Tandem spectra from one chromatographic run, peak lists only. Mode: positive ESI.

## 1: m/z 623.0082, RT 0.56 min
331.954 (12), 393.970 (22), 413.977 (13), 415.972 (12), 455.987 (20), 475.993 (21), 477.989 (36), 540.005 (100), 541.011 (12), 558.017 (29)

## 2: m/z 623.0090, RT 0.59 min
331.953 (13), 393.970 (19), 413.975 (14), 415.971 (15), 455.988 (17), 475.995 (21), 477.989 (38), 540.006 (100), 541.011 (11), 558.017 (37)

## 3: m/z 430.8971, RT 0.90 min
124.919 (11), 158.963 (100), 174.939 (8), 191.077 (16), 206.887 (10), 207.050 (9), 212.041 (17), 226.951 (82), 228.015 (24), 280.026 (9)

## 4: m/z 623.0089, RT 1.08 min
331.952 (12), 393.972 (23), 413.976 (18), 415.971 (14), 455.985 (20), 475.994 (27), 477.989 (42), 540.006 (100), 541.009 (13), 558.017 (34)

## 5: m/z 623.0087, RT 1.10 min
331.952 (12), 393.970 (25), 413.978 (19), 415.970 (17), 455.986 (23), 475.994 (27), 477.990 (44), 540.006 (100), 541.007 (12), 558.015 (36)

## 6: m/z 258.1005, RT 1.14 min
98.984 (27), 104.107 (46), 124.999 (92), 127.087 (8), 140.069 (8), 155.077 (11), 166.060 (8), 181.093 (8), 184.074 (100), 200.112 (8)

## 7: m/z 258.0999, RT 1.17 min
98.987 (25), 104.109 (21), 124.999 (67), 140.067 (100), 141.072 (11), 144.073 (12), 155.082 (16), 181.096 (10), 184.073 (63), 185.077 (14)

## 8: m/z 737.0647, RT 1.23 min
116.070 (15), 622.029 (100), 623.031 (14)

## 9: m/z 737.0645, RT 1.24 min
116.071 (23), 622.029 (100), 623.033 (14)

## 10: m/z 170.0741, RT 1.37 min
108.042 (6), 125.065 (7), 134.060 (100), 134.134 (5), 134.991 (6), 151.960 (6), 152.066 (8), 153.014 (8), 153.073 (17), 156.936 (5)

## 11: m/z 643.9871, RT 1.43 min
347.930 (36), 393.977 (31), 406.768 (40), 453.906 (42), 467.764 (33), 473.921 (36), 570.920 (33), 602.024 (100), 629.060 (38)

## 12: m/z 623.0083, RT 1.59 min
331.953 (13), 393.969 (25), 413.975 (14), 415.970 (19), 455.987 (22), 475.993 (24), 477.989 (35), 540.005 (100), 541.008 (14), 558.016 (33)

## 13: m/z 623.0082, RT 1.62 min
331.954 (15), 393.970 (25), 413.976 (16), 415.972 (17), 455.989 (23), 475.994 (22), 477.989 (43), 540.006 (100), 541.009 (14), 558.017 (41)

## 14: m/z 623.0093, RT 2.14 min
331.953 (12), 393.969 (19), 413.978 (15), 415.972 (15), 455.987 (18), 475.993 (25), 477.989 (36), 540.006 (100), 541.005 (12), 558.017 (33)

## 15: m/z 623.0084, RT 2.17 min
331.954 (13), 393.970 (22), 413.977 (16), 415.973 (13), 455.987 (19), 475.992 (21), 477.990 (37), 540.006 (100), 541.008 (13), 558.016 (35)

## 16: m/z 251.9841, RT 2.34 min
102.947 (11), 115.954 (21), 133.965 (28), 151.975 (100), 153.951 (12), 165.005 (11), 177.990 (14), 179.972 (23), 202.965 (15), 210.968 (11)

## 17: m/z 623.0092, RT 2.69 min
331.955 (13), 393.972 (23), 413.977 (14), 415.974 (12), 455.986 (18), 475.994 (23), 477.990 (41), 540.006 (100), 541.008 (12), 558.017 (31)

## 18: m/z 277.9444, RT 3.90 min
181.039 (7), 206.023 (8), 208.903 (11), 209.902 (20), 210.891 (6), 226.909 (17), 244.918 (46), 262.931 (100), 264.926 (14), 268.889 (8)

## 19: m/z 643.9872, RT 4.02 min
360.873 (46), 404.102 (45), 479.735 (42), 489.706 (48), 514.812 (63), 597.958 (47), 602.022 (100)

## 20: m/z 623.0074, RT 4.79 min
331.955 (11), 393.969 (23), 413.975 (14), 415.972 (14), 455.986 (20), 475.993 (22), 477.988 (34), 540.006 (100), 541.010 (10), 558.017 (31)

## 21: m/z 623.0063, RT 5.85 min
331.954 (13), 393.971 (23), 413.975 (18), 415.972 (14), 455.987 (21), 475.993 (22), 477.989 (41), 540.006 (100), 541.008 (12), 558.016 (35)

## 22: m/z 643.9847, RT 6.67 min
413.148 (45), 435.810 (42), 451.850 (42), 483.749 (43), 549.813 (47), 559.858 (44), 565.935 (45), 582.034 (47), 602.030 (100), 603.040 (48)

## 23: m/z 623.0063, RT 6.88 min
331.953 (13), 393.970 (23), 413.976 (16), 415.970 (13), 455.988 (22), 475.993 (24), 477.989 (36), 540.006 (100), 541.011 (13), 558.017 (34)

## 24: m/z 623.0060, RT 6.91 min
331.953 (15), 393.970 (26), 413.976 (18), 415.971 (16), 455.986 (21), 475.993 (26), 477.989 (43), 540.006 (100), 541.010 (12), 558.016 (33)

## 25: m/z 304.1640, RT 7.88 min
98.060 (9), 120.083 (21), 172.115 (10), 175.088 (29), 200.109 (33), 203.081 (9), 217.133 (53), 218.134 (14), 245.127 (100), 246.126 (22)

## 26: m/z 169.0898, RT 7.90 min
98.082 (10), 113.107 (13), 133.012 (44), 134.013 (17), 136.010 (13), 151.023 (100), 152.999 (15), 153.021 (14), 154.069 (20), 167.051 (11)

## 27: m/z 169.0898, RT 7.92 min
98.060 (60), 123.095 (33), 133.016 (69), 133.046 (20), 134.020 (21), 134.994 (30), 138.074 (26), 151.024 (100), 153.020 (21), 153.115 (23)

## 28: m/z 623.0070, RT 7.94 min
331.952 (15), 393.971 (21), 413.976 (15), 415.972 (14), 455.987 (19), 475.992 (22), 477.988 (38), 540.006 (100), 541.009 (12), 558.015 (33)

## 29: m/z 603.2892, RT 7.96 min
129.102 (9), 136.076 (13), 147.078 (7), 169.133 (11), 171.073 (7), 197.127 (15), 244.127 (100), 245.131 (13), 360.202 (7), 407.188 (16)

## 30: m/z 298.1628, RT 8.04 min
98.098 (27), 150.876 (7), 167.154 (100), 179.073 (11), 183.083 (9), 195.150 (42), 196.152 (18), 201.123 (21), 223.147 (23), 258.975 (22)

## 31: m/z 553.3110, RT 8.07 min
147.076 (28), 183.150 (32), 197.131 (6), 211.147 (41), 212.144 (8), 227.106 (9), 244.128 (100), 245.130 (14), 279.129 (12), 308.172 (6)

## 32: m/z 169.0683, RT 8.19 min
105.065 (38), 114.095 (27), 115.052 (100), 133.007 (33), 149.108 (43), 150.122 (29), 167.053 (48)

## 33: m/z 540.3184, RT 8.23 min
126.053 (17), 183.147 (45), 195.112 (11), 211.145 (51), 283.108 (28), 308.197 (23), 312.188 (9), 330.200 (34), 427.256 (100), 428.256 (24)

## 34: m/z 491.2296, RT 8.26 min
138.053 (18), 144.082 (17), 166.089 (27), 199.104 (32), 201.123 (20), 217.133 (23), 229.119 (33), 263.139 (100), 264.140 (34), 344.181 (24)

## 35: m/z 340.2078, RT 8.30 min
128.070 (9), 144.100 (7), 153.138 (100), 154.147 (8), 181.131 (26), 195.146 (8), 197.166 (7), 209.127 (30), 211.140 (7), 243.166 (12)

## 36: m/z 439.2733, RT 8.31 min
183.149 (20), 195.112 (6), 211.145 (17), 229.154 (100), 230.156 (7), 326.207 (82), 327.212 (14)

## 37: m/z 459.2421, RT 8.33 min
98.059 (8), 126.056 (14), 169.130 (12), 195.113 (7), 197.128 (29), 261.125 (22), 263.140 (100), 264.153 (9), 360.192 (85), 361.198 (14)

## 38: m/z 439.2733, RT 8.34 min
132.070 (6), 166.085 (8), 183.148 (58), 201.113 (6), 211.143 (51), 229.154 (100), 230.159 (13), 326.206 (90), 327.209 (24), 437.230 (33)

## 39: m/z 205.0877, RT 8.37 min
103.055 (21), 114.044 (13), 120.081 (100), 121.082 (18), 123.059 (10), 130.064 (10), 132.083 (15), 149.106 (9), 165.016 (12), 168.925 (12)

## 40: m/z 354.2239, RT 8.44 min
98.096 (39), 144.101 (10), 167.153 (100), 169.165 (6), 183.186 (8), 195.149 (55), 223.143 (22), 227.139 (6), 257.180 (12), 301.103 (8)

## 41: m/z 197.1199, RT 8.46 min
98.060 (30), 100.077 (12), 112.027 (7), 124.111 (45), 137.069 (7), 141.138 (10), 152.109 (10), 153.065 (17), 154.073 (100), 169.134 (38)

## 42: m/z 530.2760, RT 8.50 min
120.051 (6), 120.078 (9), 127.088 (15), 155.083 (39), 156.079 (7), 229.154 (100), 229.197 (6), 230.155 (18), 337.115 (7), 371.213 (11)

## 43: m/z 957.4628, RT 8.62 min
226.120 (13), 299.136 (15), 314.169 (100), 315.175 (24), 434.201 (30), 524.301 (23), 531.255 (17), 616.348 (18), 644.346 (27), 645.341 (15)

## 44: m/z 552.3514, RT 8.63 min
171.110 (5), 183.148 (44), 184.151 (5), 211.142 (45), 229.154 (100), 230.115 (5), 230.159 (17), 277.166 (5), 324.229 (8), 439.292 (6)

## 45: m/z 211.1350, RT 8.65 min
114.091 (26), 127.087 (7), 138.127 (54), 153.067 (23), 154.073 (100), 155.077 (20), 155.153 (17), 166.123 (7), 183.149 (36), 194.120 (23)

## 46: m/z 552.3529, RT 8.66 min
152.055 (9), 183.150 (57), 184.147 (16), 211.144 (48), 229.156 (100), 230.161 (12), 254.091 (8), 261.114 (7), 301.151 (9), 324.229 (8)

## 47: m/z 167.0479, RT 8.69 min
108.054 (11), 120.083 (9), 131.953 (15), 133.014 (32), 134.014 (9), 137.102 (13), 149.042 (18), 151.024 (100), 152.022 (42), 153.021 (17)

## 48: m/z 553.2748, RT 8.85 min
136.079 (13), 211.144 (13), 213.086 (14), 230.112 (100), 231.117 (9), 243.138 (7), 311.138 (17), 319.053 (10), 339.063 (7), 511.206 (8)

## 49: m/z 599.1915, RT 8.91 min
279.090 (4), 301.070 (20), 321.131 (100), 322.132 (17), 323.052 (11)

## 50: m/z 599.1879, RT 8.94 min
280.032 (6), 301.071 (69), 319.097 (7), 321.130 (100), 322.131 (19), 341.185 (8), 353.068 (7), 371.073 (10), 422.115 (7), 597.275 (6)

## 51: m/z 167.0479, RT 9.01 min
115.007 (13), 120.977 (7), 124.100 (5), 133.013 (38), 134.018 (9), 149.043 (7), 151.023 (100), 152.023 (19), 153.033 (5), 156.997 (5)

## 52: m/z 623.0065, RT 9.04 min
331.953 (12), 393.969 (20), 413.976 (13), 415.973 (13), 455.988 (18), 475.992 (23), 477.989 (34), 540.006 (100), 541.008 (12), 558.017 (27)

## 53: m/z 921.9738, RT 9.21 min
365.859 (100), 390.990 (58), 459.220 (57), 506.107 (68), 565.949 (68), 595.962 (56), 625.625 (87), 645.716 (65), 646.545 (65), 649.782 (60)

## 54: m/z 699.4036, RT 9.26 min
107.082 (57), 169.132 (55), 229.940 (50), 314.172 (52), 331.192 (90), 383.117 (50), 539.078 (51), 622.020 (100), 623.038 (59), 681.421 (83)

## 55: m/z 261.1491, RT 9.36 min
103.055 (12), 105.072 (11), 113.036 (9), 120.081 (100), 121.085 (5), 129.066 (7), 145.087 (5), 171.070 (5), 188.144 (41), 216.133 (7)

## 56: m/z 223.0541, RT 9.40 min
105.075 (58), 128.109 (44), 133.014 (51), 152.041 (43), 176.939 (45), 177.959 (50), 190.995 (90), 201.122 (56), 204.957 (39), 207.037 (100)

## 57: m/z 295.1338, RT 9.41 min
96.996 (9), 103.056 (9), 120.081 (100), 121.084 (9), 130.067 (15), 131.074 (18), 148.074 (12), 190.048 (9), 222.127 (54), 267.152 (9)

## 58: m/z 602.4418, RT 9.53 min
110.070 (17), 178.137 (16), 226.177 (14), 251.153 (100), 252.154 (17), 279.199 (15), 519.273 (11), 585.436 (28), 586.460 (14), 587.436 (10)

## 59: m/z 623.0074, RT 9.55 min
331.952 (13), 393.970 (26), 413.976 (20), 415.971 (14), 455.988 (26), 475.992 (25), 477.988 (42), 540.006 (100), 541.005 (13), 558.018 (34)

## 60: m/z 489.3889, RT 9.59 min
135.073 (6), 145.058 (4), 209.117 (10), 274.094 (4), 404.171 (5), 426.340 (7), 444.172 (5), 444.352 (100), 445.355 (16), 446.333 (4)

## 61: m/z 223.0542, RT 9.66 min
149.104 (16), 153.937 (19), 164.071 (22), 174.024 (16), 181.036 (16), 191.000 (54), 207.030 (81), 208.031 (43), 209.010 (100), 210.008 (24)

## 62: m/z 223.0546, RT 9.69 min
133.070 (33), 161.127 (31), 164.949 (31), 166.090 (39), 167.058 (31), 188.919 (33), 190.998 (82), 191.138 (33), 209.012 (100), 214.986 (32)

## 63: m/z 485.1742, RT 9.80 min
131.051 (46), 137.092 (30), 140.066 (50), 170.012 (33), 203.105 (33), 259.107 (100), 301.123 (32), 318.160 (35), 319.125 (42), 444.348 (34)

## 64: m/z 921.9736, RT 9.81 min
97.063 (68), 116.082 (68), 322.172 (72), 345.179 (68), 439.269 (100), 516.207 (71), 577.287 (71), 584.288 (67), 600.224 (76), 600.802 (81)

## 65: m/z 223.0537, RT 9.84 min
119.017 (35), 120.080 (81), 124.040 (34), 156.978 (25), 162.107 (30), 165.021 (99), 190.999 (28), 191.993 (29), 207.032 (81), 209.016 (100)

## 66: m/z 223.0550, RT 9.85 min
170.076 (15), 180.979 (32), 191.003 (100), 191.999 (24), 194.001 (15), 207.029 (46), 208.088 (16), 209.012 (31), 219.059 (17), 221.162 (15)

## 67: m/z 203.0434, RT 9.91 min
125.005 (8), 184.037 (10), 185.042 (82), 186.048 (100), 187.050 (16), 188.044 (5)

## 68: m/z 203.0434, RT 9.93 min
97.010 (11), 109.008 (8), 125.005 (9), 155.973 (6), 184.032 (5), 185.041 (69), 186.048 (100), 187.053 (20)

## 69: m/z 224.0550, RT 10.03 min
121.103 (13), 129.073 (13), 133.020 (14), 137.009 (12), 165.017 (15), 177.096 (14), 190.998 (28), 207.032 (38), 208.035 (20), 209.010 (100)

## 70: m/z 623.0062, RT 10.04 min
351.958 (10), 393.971 (26), 413.978 (16), 415.972 (17), 455.989 (21), 475.993 (23), 477.987 (38), 540.006 (100), 541.009 (12), 558.014 (31)

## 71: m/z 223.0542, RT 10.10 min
118.995 (11), 169.039 (7), 190.999 (32), 192.004 (15), 192.989 (8), 207.033 (78), 207.130 (7), 208.033 (17), 209.011 (100), 210.013 (35)

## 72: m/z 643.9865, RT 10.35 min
158.967 (7), 203.025 (7), 337.113 (7), 372.093 (8), 417.098 (7), 437.191 (100), 437.277 (7), 438.191 (24), 439.207 (7), 642.477 (7)

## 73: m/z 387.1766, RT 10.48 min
175.015 (100), 176.015 (7), 193.025 (13), 231.080 (6), 275.065 (14), 324.324 (4), 331.133 (31), 332.134 (11), 333.138 (6)

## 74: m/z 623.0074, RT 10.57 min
393.971 (24), 413.980 (22), 415.973 (18), 437.195 (9), 455.987 (21), 475.995 (17), 477.990 (38), 540.007 (100), 541.005 (12), 558.017 (29)

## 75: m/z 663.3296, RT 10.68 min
209.184 (36), 231.063 (37), 329.173 (34), 333.208 (36), 337.076 (40), 437.211 (44), 521.452 (100), 522.465 (44), 609.201 (40), 622.036 (37)

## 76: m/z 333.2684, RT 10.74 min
125.100 (8), 153.063 (8), 187.146 (8), 207.031 (13), 223.064 (41), 224.064 (17), 225.042 (100), 283.027 (11), 299.059 (17), 300.059 (10)

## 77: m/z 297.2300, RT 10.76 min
95.090 (13), 225.043 (37), 248.994 (18), 265.018 (27), 266.016 (17), 267.002 (42), 279.235 (12), 281.050 (31), 283.030 (100), 285.015 (13)

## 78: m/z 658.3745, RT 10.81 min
95.085 (8), 123.113 (5), 145.046 (6), 151.147 (7), 207.210 (10), 225.220 (16), 243.230 (8), 299.256 (100), 300.263 (17), 317.266 (16)

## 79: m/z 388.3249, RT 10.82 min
113.058 (61), 121.103 (52), 135.967 (52), 175.151 (52), 225.045 (69), 228.189 (69), 299.066 (52), 317.292 (61), 333.278 (100), 335.295 (77)

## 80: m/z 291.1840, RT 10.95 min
213.046 (4), 233.152 (16), 249.183 (100), 250.188 (21)

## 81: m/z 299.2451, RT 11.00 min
107.084 (44), 115.087 (64), 161.132 (100), 188.124 (46), 203.180 (54), 221.186 (47), 258.111 (45), 279.231 (64), 282.315 (54), 283.312 (45)

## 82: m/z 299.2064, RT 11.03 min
95.052 (50), 95.090 (68), 107.085 (100), 113.025 (65), 176.018 (61), 197.132 (54), 266.997 (66), 282.277 (49), 282.316 (56), 283.288 (80)

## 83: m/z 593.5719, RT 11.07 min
181.081 (5), 226.190 (8), 309.326 (22), 310.312 (100), 311.315 (19), 327.337 (24), 328.340 (10), 333.279 (18), 334.275 (6), 338.347 (7)

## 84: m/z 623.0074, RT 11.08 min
331.953 (14), 393.971 (23), 413.978 (16), 415.972 (11), 455.983 (12), 475.996 (13), 477.989 (37), 540.006 (100), 541.003 (13), 558.013 (30)

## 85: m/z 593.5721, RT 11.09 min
226.179 (9), 309.326 (19), 310.310 (100), 311.316 (20), 327.337 (31), 328.348 (4), 333.280 (9), 350.306 (8)

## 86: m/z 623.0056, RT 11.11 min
331.952 (14), 393.971 (20), 413.973 (13), 415.970 (11), 455.988 (22), 475.990 (14), 477.990 (33), 540.005 (100), 541.005 (10), 558.017 (36)

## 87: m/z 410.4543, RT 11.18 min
123.044 (49), 155.017 (53), 172.015 (62), 173.012 (100), 174.973 (78), 192.980 (54), 225.051 (58), 226.041 (64), 227.040 (77), 268.994 (55)

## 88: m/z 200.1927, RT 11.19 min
102.091 (100), 109.103 (49), 116.105 (87), 117.094 (47), 120.077 (47), 121.100 (51), 132.958 (48), 141.919 (55), 161.066 (52), 171.094 (52)

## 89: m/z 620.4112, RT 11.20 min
331.950 (9), 393.971 (17), 413.978 (19), 415.972 (16), 455.986 (15), 475.990 (24), 477.988 (42), 540.005 (100), 541.008 (10), 558.015 (39)

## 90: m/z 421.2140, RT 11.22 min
126.092 (13), 141.086 (13), 146.977 (21), 152.057 (12), 171.016 (18), 201.065 (12), 221.055 (70), 288.063 (12), 292.191 (12), 321.143 (100)

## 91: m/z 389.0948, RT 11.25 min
167.053 (11), 223.065 (33), 225.043 (100), 226.040 (21), 227.021 (12), 227.043 (8), 267.008 (7), 283.030 (6), 299.061 (29), 300.062 (7)

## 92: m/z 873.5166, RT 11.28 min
285.242 (45), 299.256 (53), 300.264 (58), 326.063 (27), 509.447 (32), 510.474 (47), 615.577 (26), 631.322 (66), 645.349 (100), 646.343 (40)

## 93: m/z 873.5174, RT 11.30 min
123.041 (44), 285.246 (38), 286.236 (39), 299.258 (76), 300.261 (61), 326.053 (39), 509.450 (43), 510.457 (62), 631.331 (60), 645.352 (100)

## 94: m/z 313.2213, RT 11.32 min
109.064 (59), 109.102 (82), 129.047 (54), 135.115 (64), 221.186 (100), 224.203 (57), 239.198 (60), 257.167 (49), 279.239 (51), 280.121 (58)

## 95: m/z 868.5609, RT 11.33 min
109.101 (4), 123.118 (5), 145.048 (10), 285.242 (100), 286.245 (14), 299.257 (83), 300.258 (22), 509.456 (71), 510.457 (19), 511.458 (4)

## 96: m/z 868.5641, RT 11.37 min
127.037 (5), 145.049 (7), 285.242 (68), 286.244 (17), 299.256 (100), 300.262 (10), 509.455 (77), 510.459 (22), 511.455 (5)

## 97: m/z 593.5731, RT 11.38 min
309.320 (13), 310.310 (100), 311.312 (32), 327.337 (22), 328.338 (5)

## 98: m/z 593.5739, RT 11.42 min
237.112 (5), 309.326 (27), 310.310 (100), 311.313 (22), 327.336 (13), 328.343 (7)

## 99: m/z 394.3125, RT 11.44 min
95.080 (10), 111.080 (9), 149.131 (16), 179.069 (10), 236.159 (38), 250.179 (19), 285.068 (10), 291.191 (12), 336.230 (22), 392.311 (100)

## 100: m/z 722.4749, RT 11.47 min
133.086 (23), 147.081 (27), 165.092 (27), 177.112 (37), 247.206 (90), 273.218 (18), 291.231 (100), 292.228 (20), 335.255 (20), 705.476 (19)

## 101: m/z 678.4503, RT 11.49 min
121.063 (14), 133.085 (21), 147.079 (23), 165.090 (28), 177.113 (24), 247.204 (68), 273.219 (15), 291.228 (100), 292.234 (34), 661.458 (30)

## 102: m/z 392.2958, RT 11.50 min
109.069 (36), 123.081 (47), 149.015 (36), 149.101 (25), 183.096 (25), 218.976 (30), 251.229 (26), 303.163 (29), 349.233 (26), 390.300 (100)

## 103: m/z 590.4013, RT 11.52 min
133.084 (9), 165.092 (10), 247.203 (17), 291.231 (24), 309.324 (35), 310.311 (100), 327.335 (19), 447.257 (9), 587.542 (11), 588.547 (9)

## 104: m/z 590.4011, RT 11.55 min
133.084 (8), 147.080 (5), 209.113 (6), 247.205 (12), 291.231 (10), 309.325 (14), 310.309 (100), 327.337 (30), 587.552 (17), 588.552 (9)

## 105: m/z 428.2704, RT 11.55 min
236.161 (4), 264.192 (16), 298.164 (14), 374.308 (6), 390.291 (10), 391.310 (5), 392.314 (100), 393.316 (14), 394.315 (4), 409.292 (4)

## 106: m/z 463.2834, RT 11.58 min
171.059 (57), 205.085 (37), 211.024 (95), 225.040 (61), 227.024 (100), 242.279 (38), 299.060 (100), 337.163 (49), 377.193 (38), 394.325 (66)

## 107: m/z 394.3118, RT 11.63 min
234.113 (31), 276.206 (29), 291.174 (100), 295.107 (34), 309.181 (28), 335.134 (46), 335.248 (28), 336.231 (39), 351.198 (29), 392.318 (100)

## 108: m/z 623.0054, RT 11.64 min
331.953 (11), 351.963 (13), 393.972 (23), 413.978 (20), 455.984 (16), 475.992 (20), 477.990 (50), 540.007 (100), 541.008 (15), 558.019 (29)

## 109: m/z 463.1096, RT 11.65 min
223.064 (45), 224.061 (8), 225.043 (85), 226.041 (12), 227.019 (21), 245.035 (11), 281.049 (16), 282.054 (10), 299.062 (100), 300.063 (19)

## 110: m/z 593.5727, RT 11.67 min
309.328 (17), 310.309 (100), 311.316 (20), 327.335 (25), 328.337 (9)

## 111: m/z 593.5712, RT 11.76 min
309.325 (20), 310.310 (100), 311.313 (27), 327.336 (21), 328.339 (5)

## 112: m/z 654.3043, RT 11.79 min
337.022 (17), 393.085 (16), 469.120 (5), 525.179 (26), 526.188 (7), 581.243 (100), 582.247 (33), 583.253 (5), 637.306 (63), 638.309 (19)

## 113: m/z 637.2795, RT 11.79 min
337.023 (35), 393.085 (33), 394.087 (6), 469.116 (11), 525.181 (46), 526.187 (14), 581.243 (100), 582.247 (30), 583.252 (7), 635.490 (6)

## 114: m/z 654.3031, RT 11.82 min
295.105 (8), 337.024 (16), 393.086 (29), 469.118 (10), 525.180 (31), 526.177 (6), 581.242 (100), 582.247 (49), 637.306 (73), 638.310 (28)

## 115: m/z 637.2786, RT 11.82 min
147.121 (9), 323.118 (11), 337.028 (40), 393.085 (41), 469.127 (16), 525.181 (42), 581.242 (100), 582.244 (42), 583.240 (11), 635.493 (19)

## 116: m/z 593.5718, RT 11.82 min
309.325 (25), 310.310 (100), 311.314 (16), 312.317 (6), 327.335 (20), 328.340 (6)

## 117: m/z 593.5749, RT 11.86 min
309.326 (23), 310.310 (100), 311.314 (24), 323.120 (5), 327.334 (20), 328.342 (5)

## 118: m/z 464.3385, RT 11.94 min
171.137 (100), 172.142 (11), 211.027 (8), 227.019 (4), 229.019 (5), 245.035 (5), 261.153 (5), 287.151 (5), 339.181 (4), 403.272 (5)

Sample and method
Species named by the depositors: Colostethus panamansis
MS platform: maXis
Extract: ethyl acetate
Setting: ventral skin
Medium: R2A broth
Data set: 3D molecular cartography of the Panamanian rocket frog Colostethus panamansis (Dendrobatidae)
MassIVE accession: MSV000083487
